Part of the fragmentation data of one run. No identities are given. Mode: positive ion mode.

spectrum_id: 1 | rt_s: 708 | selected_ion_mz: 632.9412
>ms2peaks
117.0945 <19>
158.9686 <94>
226.9562 <100>
402.2677 <20>
409.2722 <16>
410.2626 <18>
417.2608 <16>
438.2975 <17>
453.2950 <22>
467.3095 <20>
489.3243 <16>
525.8587 <25>
533.8558 <19>
547.3681 <22>
630.4277 <26>
630.6702 <44>
630.9295 <43>
631.4054 <75>
$$$$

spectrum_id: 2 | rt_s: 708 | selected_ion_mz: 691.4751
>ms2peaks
117.0965 <27>
226.9548 <42>
409.2712 <21>
417.2664 <19>
431.2776 <19>
432.2732 <21>
439.2817 <24>
446.2869 <20>
496.3344 <28>
554.3740 <20>
613.4154 <21>
621.4150 <21>
651.4322 <25>
678.2133 <32>
688.9612 <62>
689.2104 <100>
689.4571 <100>
689.7104 <31>
$$$$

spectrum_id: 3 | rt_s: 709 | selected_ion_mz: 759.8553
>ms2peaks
117.0947 <4>
157.1276 <4>
373.2418 <4>
402.2590 <4>
409.2683 <4>
431.2814 <5>
438.2921 <5>
447.2921 <4>
460.2978 <5>
467.3113 <5>
496.3313 <4>
518.3453 <4>
525.3527 <4>
679.4552 <4>
737.5052 <4>
740.1752 <5>
740.5071 <6>
759.8544 <100>
$$$$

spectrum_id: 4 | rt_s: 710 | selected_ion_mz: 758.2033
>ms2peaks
117.0947 <92>
175.1365 <77>
186.1277 <57>
431.2843 <77>
433.2780 <57>
438.2891 <62>
447.2902 <71>
460.3042 <66>
489.3249 <71>
496.3308 <86>
518.3445 <60>
621.4182 <77>
740.1728 <64>
740.5063 <67>
754.8406 <70>
755.1846 <100>
755.5149 <81>
756.4952 <56>
$$$$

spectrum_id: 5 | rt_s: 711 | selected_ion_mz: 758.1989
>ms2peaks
117.0958 <92>
175.1355 <93>
389.2509 <68>
409.2653 <86>
431.2821 <65>
433.2763 <84>
438.2854 <89>
460.2986 <100>
489.3201 <69>
496.3289 <64>
505.3344 <74>
518.3376 <70>
563.3743 <64>
621.4177 <63>
665.4435 <64>
679.4581 <68>
723.4790 <68>
755.1865 <96>
$$$$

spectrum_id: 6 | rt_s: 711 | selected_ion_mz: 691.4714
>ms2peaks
117.0941 <38>
226.9546 <38>
388.2467 <36>
432.2733 <35>
447.2856 <42>
482.3076 <38>
496.3318 <42>
525.3505 <56>
526.3448 <36>
554.3665 <42>
563.3554 <46>
670.9597 <42>
671.4424 <43>
688.9583 <65>
689.2067 <65>
689.4549 <100>
689.7080 <56>
691.4655 <77>
$$$$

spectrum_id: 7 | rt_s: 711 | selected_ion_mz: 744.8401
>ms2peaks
175.1350 <6>
186.1285 <6>
380.2450 <6>
409.2702 <6>
438.2891 <9>
447.2917 <8>
467.3072 <9>
496.3310 <7>
525.3514 <7>
621.4148 <6>
725.4951 <35>
725.8297 <44>
726.1669 <26>
726.4983 <13>
737.4970 <6>
741.1745 <16>
741.5087 <9>
744.8418 <100>
$$$$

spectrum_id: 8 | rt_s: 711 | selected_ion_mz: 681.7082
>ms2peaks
157.1238 <5>
417.2620 <4>
439.2733 <4>
446.2832 <5>
490.3155 <4>
497.3225 <4>
526.3315 <4>
548.3533 <5>
562.3680 <6>
591.8922 <4>
666.9355 <4>
667.1968 <4>
678.2032 <11>
678.4478 <14>
678.7051 <8>
678.9514 <8>
679.4578 <6>
681.7056 <100>
$$$$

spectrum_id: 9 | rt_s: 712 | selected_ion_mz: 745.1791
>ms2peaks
117.0952 <6>
389.2507 <6>
409.2671 <7>
438.2881 <11>
447.2941 <6>
467.3088 <10>
467.8144 <5>
496.3304 <7>
505.3345 <6>
525.3530 <7>
621.4171 <6>
679.4587 <6>
725.4971 <30>
725.8300 <30>
726.1675 <17>
726.5008 <8>
737.5022 <7>
745.1794 <100>
$$$$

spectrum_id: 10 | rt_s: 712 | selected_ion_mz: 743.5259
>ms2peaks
409.2672 <16>
438.2900 <18>
447.2931 <13>
467.3117 <19>
496.3289 <16>
505.3340 <16>
563.3752 <16>
621.4194 <14>
679.4619 <14>
725.4972 <47>
725.8310 <47>
726.1680 <21>
737.4979 <16>
740.1704 <68>
740.5064 <100>
740.8421 <66>
741.1736 <28>
741.5067 <17>
$$$$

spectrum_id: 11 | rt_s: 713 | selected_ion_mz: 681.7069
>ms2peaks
117.0954 <5>
133.0896 <5>
439.2727 <5>
483.3053 <5>
496.3287 <5>
497.3185 <4>
511.3310 <5>
519.3339 <5>
533.3521 <7>
548.3611 <5>
562.3705 <5>
599.3870 <4>
667.4332 <5>
678.1989 <9>
678.4470 <14>
678.6996 <6>
679.4609 <5>
681.7060 <100>
$$$$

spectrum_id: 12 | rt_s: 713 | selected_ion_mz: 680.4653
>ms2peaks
89.0659 <22>
175.1374 <26>
417.2675 <20>
439.2857 <22>
446.2935 <21>
447.2907 <29>
453.2929 <23>
467.3096 <24>
496.3330 <19>
504.3289 <19>
677.4084 <91>
677.6992 <20>
677.9507 <87>
678.1991 <89>
678.4522 <100>
678.7010 <30>
678.9540 <21>
680.4648 <26>
$$$$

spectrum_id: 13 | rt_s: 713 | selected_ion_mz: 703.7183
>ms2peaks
158.9666 <8>
175.1370 <6>
226.9541 <33>
380.2468 <7>
389.2476 <7>
438.2885 <9>
467.3080 <9>
467.8091 <5>
490.3195 <6>
496.3274 <7>
505.3340 <8>
525.3484 <5>
541.3489 <5>
583.3990 <5>
584.3967 <6>
679.4509 <5>
684.7180 <6>
703.7207 <100>
$$$$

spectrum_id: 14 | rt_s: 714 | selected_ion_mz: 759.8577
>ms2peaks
117.0959 <4>
380.2485 <3>
402.2611 <3>
409.2703 <4>
431.2840 <4>
433.2801 <3>
438.2899 <5>
447.2957 <3>
460.3026 <4>
467.3116 <4>
489.3250 <4>
491.3198 <3>
496.3326 <4>
518.3442 <4>
525.3544 <3>
723.4866 <3>
737.5065 <3>
759.8584 <100>
$$$$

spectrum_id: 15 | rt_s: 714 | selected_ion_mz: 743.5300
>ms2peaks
389.2515 <28>
409.2692 <33>
438.2934 <35>
447.2946 <30>
467.3124 <35>
496.3315 <33>
505.3377 <32>
525.3527 <30>
554.3758 <24>
563.3784 <27>
621.4191 <28>
725.5035 <45>
725.8348 <38>
737.5045 <37>
740.1768 <48>
740.5092 <100>
740.8444 <56>
741.1795 <36>
$$$$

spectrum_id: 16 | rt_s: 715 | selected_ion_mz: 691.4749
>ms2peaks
99.0834 <53>
117.0967 <100>
175.1376 <54>
226.9536 <61>
402.2638 <43>
438.2898 <64>
447.2943 <54>
467.3072 <56>
497.3233 <59>
511.3367 <48>
525.3542 <88>
555.3709 <56>
591.3964 <44>
670.9551 <89>
671.1973 <59>
689.2188 <55>
689.4476 <68>
691.4730 <95>
$$$$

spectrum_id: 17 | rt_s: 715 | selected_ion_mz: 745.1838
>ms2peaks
117.0957 <4>
380.2492 <5>
389.2528 <5>
409.2705 <7>
438.2909 <8>
447.2960 <6>
467.3124 <8>
496.3346 <7>
505.3357 <5>
525.3541 <5>
554.3757 <5>
621.4200 <4>
679.4631 <5>
725.4993 <6>
725.8344 <7>
726.1728 <4>
737.5019 <6>
745.1840 <100>
$$$$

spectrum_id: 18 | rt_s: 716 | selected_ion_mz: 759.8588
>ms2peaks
117.0957 <4>
402.2621 <4>
409.2731 <3>
431.2847 <4>
433.2788 <4>
438.2907 <4>
447.2928 <3>
460.3065 <4>
467.3132 <5>
467.8148 <3>
489.3253 <4>
496.3335 <3>
505.3398 <3>
518.3474 <4>
621.4210 <3>
679.4636 <3>
737.5032 <3>
759.8592 <100>
$$$$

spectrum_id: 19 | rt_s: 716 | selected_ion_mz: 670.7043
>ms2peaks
133.0914 <4>
226.9554 <4>
381.2452 <4>
389.2514 <3>
424.2727 <3>
431.2845 <3>
432.2742 <3>
446.2908 <5>
453.2974 <4>
475.3089 <4>
511.3368 <4>
526.3531 <3>
533.3476 <5>
540.3605 <4>
667.1993 <11>
667.4457 <13>
667.7030 <8>
670.7036 <100>
$$$$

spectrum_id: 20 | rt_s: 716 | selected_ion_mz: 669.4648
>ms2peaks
117.0956 <30>
158.9678 <30>
226.9564 <48>
395.2523 <18>
417.2658 <18>
511.3399 <18>
525.3529 <18>
562.3727 <18>
665.9581 <43>
666.2094 <48>
666.4613 <68>
666.7089 <31>
666.7858 <20>
666.9509 <79>
667.2007 <100>
667.4549 <82>
667.6996 <39>
667.9596 <20>
$$$$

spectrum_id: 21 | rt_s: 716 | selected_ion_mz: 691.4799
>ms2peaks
117.0953 <77>
381.2455 <53>
409.2729 <66>
431.2821 <66>
438.2878 <93>
447.2885 <54>
467.3108 <100>
496.3341 <79>
518.3423 <56>
525.3566 <52>
525.8574 <56>
526.3552 <53>
670.9548 <85>
671.2090 <84>
679.4588 <54>
689.2128 <53>
689.4382 <92>
691.4744 <78>
$$$$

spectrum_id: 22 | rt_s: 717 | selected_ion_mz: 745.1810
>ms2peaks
117.0958 <4>
380.2483 <4>
389.2527 <5>
409.2691 <6>
438.2904 <8>
438.7908 <4>
447.2939 <6>
467.3100 <9>
467.8137 <4>
496.3327 <8>
505.3354 <5>
525.3517 <5>
554.3726 <4>
563.3759 <4>
621.4182 <4>
679.4603 <5>
737.5059 <6>
745.1817 <100>
$$$$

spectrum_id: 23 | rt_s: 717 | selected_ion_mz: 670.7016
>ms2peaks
117.0950 <3>
158.9676 <3>
388.2491 <3>
402.2609 <3>
410.2530 <4>
417.2709 <3>
461.2955 <3>
463.2921 <3>
475.3077 <4>
482.3112 <4>
504.3344 <3>
533.3532 <3>
540.3541 <3>
656.4413 <3>
667.1990 <8>
667.4471 <9>
667.6978 <4>
670.7012 <100>
$$$$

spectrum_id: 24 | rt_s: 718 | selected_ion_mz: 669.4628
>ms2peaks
99.0852 <19>
117.0957 <20>
158.9692 <28>
226.9549 <56>
447.2924 <17>
475.3051 <23>
496.3326 <28>
504.3258 <20>
533.3501 <21>
555.3740 <19>
665.9601 <19>
666.2047 <56>
666.4623 <78>
666.7100 <35>
666.9551 <63>
667.1974 <100>
667.4492 <76>
667.7001 <18>
$$$$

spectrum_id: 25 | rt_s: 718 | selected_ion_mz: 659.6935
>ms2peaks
117.0973 <7>
175.1405 <5>
424.2739 <8>
438.2901 <4>
439.2824 <6>
511.3391 <7>
533.3528 <6>
540.3552 <6>
584.3931 <5>
645.1797 <4>
645.4346 <5>
655.9410 <5>
656.1896 <35>
656.4420 <24>
656.6912 <23>
656.9418 <9>
657.1909 <4>
659.6975 <100>
$$$$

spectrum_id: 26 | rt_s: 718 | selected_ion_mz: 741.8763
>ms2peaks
380.2492 <53>
389.2519 <61>
409.2681 <87>
438.2910 <93>
438.7907 <50>
447.2945 <79>
467.3102 <100>
467.8115 <52>
496.3319 <93>
496.8337 <50>
505.3363 <61>
525.3531 <78>
554.3734 <58>
563.3757 <58>
583.3958 <46>
621.4181 <68>
679.4611 <69>
737.5020 <82>
$$$$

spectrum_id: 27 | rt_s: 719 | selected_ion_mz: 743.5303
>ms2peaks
117.0957 <45>
175.1368 <46>
380.2489 <55>
389.2536 <69>
409.2689 <79>
438.2913 <100>
447.2945 <78>
467.3119 <95>
467.8137 <44>
496.3329 <83>
505.3359 <65>
525.3521 <66>
554.3746 <56>
563.3777 <58>
621.4197 <61>
679.4608 <63>
737.5043 <75>
740.5007 <51>
$$$$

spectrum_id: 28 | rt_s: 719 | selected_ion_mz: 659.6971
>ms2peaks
395.2521 <3>
424.2721 <4>
431.2786 <3>
446.2901 <4>
460.3013 <4>
467.3113 <4>
468.3090 <4>
475.3098 <4>
569.3787 <4>
598.4069 <4>
605.4114 <4>
644.9412 <4>
655.9437 <3>
656.1921 <18>
656.4432 <14>
656.6904 <10>
656.9435 <4>
659.6964 <100>
$$$$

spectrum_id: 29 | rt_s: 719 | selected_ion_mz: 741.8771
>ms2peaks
175.1371 <43>
380.2504 <63>
389.2542 <54>
409.2694 <82>
438.2908 <100>
447.2956 <66>
467.3126 <88>
467.8137 <54>
496.3313 <91>
496.8325 <43>
505.3350 <58>
525.3521 <71>
554.3729 <58>
563.3773 <57>
621.4191 <54>
679.4622 <56>
737.5029 <74>
740.2465 <42>
$$$$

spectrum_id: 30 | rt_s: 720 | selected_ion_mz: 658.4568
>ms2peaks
87.0502 <15>
175.1367 <15>
359.2255 <16>
410.2607 <17>
424.2766 <22>
424.7768 <16>
431.2882 <16>
438.2920 <23>
453.2945 <18>
504.3267 <23>
569.3772 <15>
649.4269 <15>
655.4394 <18>
655.9328 <75>
656.1896 <100>
656.4422 <79>
656.6895 <79>
656.9432 <38>
$$$$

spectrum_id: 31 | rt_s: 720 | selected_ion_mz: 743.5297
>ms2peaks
117.0953 <59>
380.2483 <44>
389.2531 <67>
409.2698 <87>
438.2906 <100>
447.2947 <76>
467.3105 <82>
467.8134 <44>
496.3327 <80>
505.3355 <66>
525.3531 <80>
554.3730 <51>
563.3771 <62>
583.3947 <43>
621.4210 <63>
679.4616 <63>
737.5002 <84>
740.5026 <46>
$$$$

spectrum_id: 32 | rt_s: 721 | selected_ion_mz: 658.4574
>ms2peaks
117.0941 <21>
226.9538 <22>
417.2716 <15>
439.2843 <16>
467.3137 <19>
468.8057 <15>
482.3100 <27>
504.3274 <18>
511.3368 <16>
526.8438 <21>
533.3516 <15>
569.8762 <16>
598.4018 <18>
655.9401 <65>
656.1900 <100>
656.4453 <80>
656.6887 <30>
656.9429 <22>
$$$$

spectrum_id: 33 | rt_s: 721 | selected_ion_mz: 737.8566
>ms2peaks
117.0952 <70>
157.1261 <35>
175.1366 <60>
186.1284 <38>
233.1775 <32>
380.2482 <47>
389.2525 <61>
409.2699 <54>
438.2917 <100>
447.2940 <74>
467.3117 <87>
496.3328 <68>
505.3373 <59>
525.3522 <54>
554.3749 <42>
563.3759 <46>
621.4176 <62>
679.4615 <58>
$$$$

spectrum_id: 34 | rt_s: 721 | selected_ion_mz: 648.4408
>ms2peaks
389.2499 <6>
402.2602 <6>
439.2817 <6>
447.2942 <7>
482.3170 <8>
496.3305 <6>
547.3668 <9>
633.9279 <11>
634.1772 <6>
644.9355 <37>
645.1813 <59>
645.4372 <65>
645.6870 <40>
645.9410 <24>
646.1894 <12>
646.4336 <11>
646.9288 <9>
648.4383 <100>
$$$$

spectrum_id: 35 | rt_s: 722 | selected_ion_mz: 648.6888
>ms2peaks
117.0961 <5>
409.2621 <5>
417.2686 <5>
447.2926 <5>
467.3117 <5>
489.3272 <5>
511.3410 <7>
525.3613 <5>
547.3696 <5>
591.3975 <5>
634.4235 <5>
645.1838 <30>
645.4405 <29>
645.6857 <17>
645.9420 <8>
646.4282 <9>
646.9310 <9>
648.6894 <100>
$$$$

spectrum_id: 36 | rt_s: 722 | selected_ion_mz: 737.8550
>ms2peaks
117.0954 <92>
157.1082 <41>
175.1365 <76>
186.1282 <48>
233.1785 <41>
389.2533 <73>
409.2687 <77>
438.2911 <100>
447.2957 <91>
467.3111 <91>
496.3310 <79>
505.3354 <73>
525.3539 <63>
554.3751 <43>
563.3769 <78>
583.3903 <42>
621.4214 <82>
679.4584 <63>
$$$$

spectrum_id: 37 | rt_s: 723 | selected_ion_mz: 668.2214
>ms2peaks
158.9685 <38>
226.9551 <86>
389.2439 <35>
409.2672 <38>
424.2751 <40>
438.2889 <45>
447.2868 <40>
496.3334 <34>
505.3306 <36>
525.3496 <48>
554.3718 <38>
563.3702 <34>
583.3977 <39>
648.6891 <57>
665.9545 <78>
666.2076 <66>
666.4594 <100>
666.6980 <60>
$$$$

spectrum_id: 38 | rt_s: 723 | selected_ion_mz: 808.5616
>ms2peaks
117.0946 <7>
417.2654 <5>
438.2891 <5>
446.2903 <5>
447.2935 <4>
467.3115 <5>
496.3360 <4>
504.3292 <6>
525.3538 <5>
533.3475 <4>
562.3702 <5>
591.3957 <5>
745.1823 <4>
759.5244 <4>
759.8612 <6>
760.1933 <4>
795.5484 <4>
808.5564 <100>
$$$$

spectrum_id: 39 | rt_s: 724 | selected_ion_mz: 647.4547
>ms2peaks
366.2335 <10>
410.2771 <11>
417.2661 <14>
438.2929 <11>
447.2984 <11>
482.3154 <11>
496.3360 <15>
497.3308 <11>
525.3546 <12>
533.3533 <12>
554.8848 <11>
562.3698 <11>
576.3893 <11>
583.3967 <11>
644.9388 <55>
645.1875 <100>
645.4378 <82>
645.6888 <35>
$$$$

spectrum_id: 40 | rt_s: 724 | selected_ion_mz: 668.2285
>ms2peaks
117.0955 <40>
226.9551 <93>
409.2700 <77>
438.2892 <67>
447.2919 <51>
467.3150 <63>
496.3352 <56>
505.3314 <47>
511.3415 <47>
525.3588 <42>
525.8578 <38>
534.3406 <37>
612.4207 <49>
648.6914 <76>
665.9638 <100>
666.2072 <94>
666.4606 <96>
666.7093 <45>
$$$$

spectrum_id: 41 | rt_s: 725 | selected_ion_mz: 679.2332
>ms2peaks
117.0958 <45>
175.1390 <44>
389.2531 <29>
409.2702 <30>
438.2937 <31>
447.2933 <34>
467.3146 <50>
496.3321 <38>
525.3531 <49>
525.8521 <30>
554.3762 <39>
583.3983 <39>
659.4468 <91>
659.6996 <90>
659.9496 <90>
660.2045 <73>
660.4460 <34>
677.4116 <100>
$$$$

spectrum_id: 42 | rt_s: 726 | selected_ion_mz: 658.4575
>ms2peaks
117.0962 <82>
226.9556 <53>
417.2723 <47>
424.2762 <43>
431.2861 <43>
438.2933 <100>
439.2911 <44>
460.3033 <62>
467.3183 <48>
496.3369 <56>
525.3535 <48>
525.8576 <47>
526.3510 <45>
569.3766 <46>
655.9443 <49>
656.1943 <84>
656.4481 <68>
656.6875 <53>
$$$$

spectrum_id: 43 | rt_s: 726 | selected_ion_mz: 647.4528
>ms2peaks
380.2502 <15>
409.2666 <21>
424.2760 <16>
438.2870 <21>
467.3105 <21>
489.3282 <18>
496.3374 <25>
518.3497 <15>
518.8463 <14>
554.3802 <15>
554.8781 <15>
569.3879 <15>
583.4009 <21>
644.9350 <54>
645.1877 <90>
645.4355 <100>
645.6893 <31>
645.9355 <20>
$$$$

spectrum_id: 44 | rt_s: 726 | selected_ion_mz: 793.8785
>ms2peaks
117.0957 <5>
175.1376 <4>
380.2516 <4>
409.2660 <4>
424.2743 <5>
438.2938 <7>
453.2969 <4>
467.3120 <4>
482.3175 <6>
496.3365 <5>
511.3395 <5>
540.3600 <5>
569.3810 <5>
679.4630 <4>
744.8506 <11>
745.1836 <14>
745.5181 <8>
793.8830 <100>
$$$$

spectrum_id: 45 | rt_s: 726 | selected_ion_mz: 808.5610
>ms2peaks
117.0961 <8>
175.1376 <4>
389.2557 <4>
409.2692 <3>
417.2687 <5>
431.2823 <3>
438.2919 <4>
447.2960 <4>
467.3137 <4>
475.3105 <6>
496.3359 <3>
504.3308 <3>
525.8563 <3>
533.3531 <3>
562.3776 <3>
591.3931 <4>
795.5433 <4>
808.5576 <100>
$$$$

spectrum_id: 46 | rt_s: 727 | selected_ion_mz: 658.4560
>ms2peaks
117.0947 <100>
133.0907 <55>
175.1353 <72>
409.2704 <77>
439.2903 <65>
446.2868 <63>
447.2934 <76>
453.2910 <62>
467.3118 <55>
489.3216 <58>
496.3323 <64>
511.3371 <67>
525.3526 <60>
526.3519 <58>
554.3725 <54>
569.3762 <60>
656.1877 <80>
656.4400 <58>
$$$$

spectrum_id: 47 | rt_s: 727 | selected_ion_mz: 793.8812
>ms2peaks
117.0952 <6>
157.1263 <4>
395.2508 <4>
424.2770 <4>
438.2896 <5>
447.2952 <5>
453.2951 <4>
467.3102 <6>
482.3161 <5>
496.3313 <5>
511.3369 <6>
525.3533 <4>
540.3591 <4>
737.5076 <4>
744.8446 <10>
745.1786 <11>
745.5146 <7>
793.8796 <100>
$$$$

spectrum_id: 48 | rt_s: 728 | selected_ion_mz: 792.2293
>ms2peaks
117.0955 <100>
175.1371 <70>
395.2523 <58>
409.2716 <58>
424.2740 <57>
447.2928 <59>
453.2947 <61>
453.7986 <54>
467.3095 <74>
482.3174 <74>
496.3346 <64>
511.3315 <57>
525.3502 <54>
679.4626 <50>
737.5037 <59>
744.8452 <65>
745.1826 <93>
745.5165 <62>
$$$$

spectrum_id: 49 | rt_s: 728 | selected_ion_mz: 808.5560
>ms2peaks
115.0794 <3>
117.0958 <5>
157.1267 <4>
186.1268 <3>
233.1803 <3>
438.2910 <5>
446.2919 <6>
447.2932 <4>
467.3090 <5>
475.3042 <5>
496.3350 <3>
504.3293 <6>
533.3510 <4>
591.3912 <3>
621.4248 <3>
737.5015 <3>
795.5391 <3>
808.5552 <100>
$$$$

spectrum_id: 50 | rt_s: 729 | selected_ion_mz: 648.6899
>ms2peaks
117.0963 <8>
351.2259 <4>
395.2551 <4>
424.2792 <4>
438.2911 <4>
447.2938 <5>
461.2940 <4>
467.3073 <6>
468.3050 <4>
489.3253 <4>
496.3302 <7>
504.3343 <4>
511.3362 <4>
525.3552 <5>
621.4154 <5>
645.1900 <6>
645.4343 <4>
648.6891 <100>
$$$$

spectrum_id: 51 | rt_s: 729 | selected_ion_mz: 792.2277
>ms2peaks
99.0856 <52>
117.0959 <91>
157.1283 <50>
175.1372 <67>
424.2764 <60>
438.2874 <58>
447.2915 <61>
453.2969 <73>
467.3108 <64>
482.3151 <51>
496.3334 <56>
505.3340 <51>
511.3386 <65>
569.3764 <46>
621.4243 <49>
744.8472 <81>
745.1829 <100>
745.5147 <49>
$$$$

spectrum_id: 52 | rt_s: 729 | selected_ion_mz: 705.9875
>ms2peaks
133.0900 <21>
226.9538 <25>
233.1815 <25>
389.2512 <24>
446.2889 <19>
461.2959 <22>
467.3109 <22>
475.3106 <20>
496.3395 <17>
533.3522 <17>
548.3539 <19>
702.7319 <36>
702.9881 <23>
703.4794 <90>
703.7222 <100>
703.9719 <58>
704.2147 <33>
704.4739 <50>
$$$$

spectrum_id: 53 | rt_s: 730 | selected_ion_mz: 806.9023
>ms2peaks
117.0948 <100>
157.1257 <43>
175.1368 <79>
233.1778 <63>
409.2715 <46>
417.2669 <47>
438.2930 <58>
446.2886 <46>
447.2919 <41>
467.3122 <40>
475.3093 <41>
496.3291 <41>
504.3329 <72>
505.3350 <43>
533.3519 <47>
620.4202 <39>
621.4244 <54>
679.4593 <52>
$$$$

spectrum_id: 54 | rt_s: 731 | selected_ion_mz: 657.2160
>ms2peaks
117.0954 <100>
380.2460 <81>
389.2551 <73>
421.2396 <69>
431.2869 <78>
438.2904 <89>
438.7900 <76>
447.2974 <77>
460.3027 <74>
467.3077 <96>
496.3326 <69>
505.3376 <87>
511.3387 <81>
518.3443 <81>
525.3542 <80>
525.8536 <72>
554.3803 <72>
653.4111 <79>
$$$$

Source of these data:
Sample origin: Mus musculus
Mass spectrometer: impact
Latitude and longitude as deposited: 32.84 N, 117.26 W
Material: feces
Treatment: uninfected control
Extract: 50% methanol
Infection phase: post
Method: LC-MS C18 positive ESI, maXis Impact
Time: day 3 post-infection
Health: healthy
MassIVE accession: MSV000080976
